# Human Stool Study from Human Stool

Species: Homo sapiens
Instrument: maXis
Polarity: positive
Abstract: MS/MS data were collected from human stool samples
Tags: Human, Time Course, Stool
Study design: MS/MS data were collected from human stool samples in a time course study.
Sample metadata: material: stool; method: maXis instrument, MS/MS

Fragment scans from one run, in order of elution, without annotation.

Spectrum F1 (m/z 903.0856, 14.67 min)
Mass = 903.0853 389.2402 679.4296 901.5825 176.1308 621.3930 619.3779 233.1654 186.1171 873.5633 563.3507 389.2179 448.2641 878.5284
I = 100 10 9 9 8 8 7 7 7 6 6 6 6 5

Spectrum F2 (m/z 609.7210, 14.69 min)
Mass = 609.7221 563.3551 467.7871 447.2750 389.2336 409.2485 351.1991 505.3136 380.2299 313.1815 448.2856 467.2787 429.2634 506.3141
I = 100 4 4 4 4 3 3 3 3 3 3 3 3 2

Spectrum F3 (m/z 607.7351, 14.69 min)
Mass = 447.2738 117.0848 564.3536 342.2078 389.2389 331.1915 563.3541 390.2385 505.3125 409.2549 175.1277 186.1140 525.8565 351.2098
I = 100 99 84 73 70 68 68 67 65 62 53 46 45 43

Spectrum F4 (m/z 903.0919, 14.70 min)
Mass = 903.0881 621.4031 215.1426 115.0704 117.0915 175.1229 244.1584 901.5793 186.1115 331.2181 389.2470 896.4360 737.4564 505.3124
I = 100 7 6 6 6 6 5 5 5 4 4 4 4 4

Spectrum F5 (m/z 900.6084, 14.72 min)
Mass = 679.4240 157.1131 737.4567 505.3174 233.1629 186.1146 273.1747 447.2734 99.0726 175.1271 302.1939 215.1343 216.1316 244.1548
I = 100 93 92 91 89 86 84 73 71 71 71 64 63 59

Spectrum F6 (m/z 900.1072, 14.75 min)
Mass = 447.2685 679.4282 389.2267 175.1253 117.0868 737.4620 563.3469 157.1152 235.1394 244.1543 680.4280 853.5288 215.1376 176.1309
I = 100 66 54 51 49 47 44 44 41 41 40 39 36 35

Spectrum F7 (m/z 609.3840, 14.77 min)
Mass = 609.3839 563.3455 505.3076 389.2311 447.2762 438.2656 380.7286 496.3038 409.2437 467.2870 467.7926 313.1823 331.1959 351.2058
I = 100 4 4 3 3 2 2 2 2 2 2 2 2 2

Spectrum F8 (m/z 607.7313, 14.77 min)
Mass = 447.2693 505.3115 563.3552 389.2292 117.0827 409.2467 438.2644 175.1252 186.1149 313.1820 438.7790 448.2669 503.2886 371.2199
I = 100 79 49 49 47 45 37 34 34 32 31 28 28 26

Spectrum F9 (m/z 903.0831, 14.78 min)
Mass = 903.0824 505.3086 737.4548 186.1136 621.3890 563.3437 117.0878 447.2687 506.3017 679.4247 176.1242 796.5242 622.3929 331.1990
I = 100 6 6 5 4 4 4 4 3 3 3 3 3 3

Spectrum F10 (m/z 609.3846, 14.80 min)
Mass = 609.3845 447.2727 389.2327 505.3123 117.0833 380.2281 409.2451 313.1815 563.3530 467.7954 438.2668 506.3063 564.3598 409.7461
I = 100 3 3 3 2 2 2 2 2 1 1 1 1 1

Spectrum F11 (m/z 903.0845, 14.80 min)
Mass = 903.0836 447.2639 157.0897 186.1104 737.4681 563.3458 679.4356 621.3822 313.1834 622.3904 389.2342 677.4192 795.5067 505.3022
I = 100 3 3 3 3 3 3 3 2 2 2 2 2 2

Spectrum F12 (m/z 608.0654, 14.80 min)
Mass = 447.2733 505.3130 389.2320 409.2542 351.2115 371.2209 563.3492 117.0845 380.2313 313.1826 438.2716 233.1633 342.1967 467.2852
I = 100 78 71 66 60 55 51 48 46 46 40 39 36 35
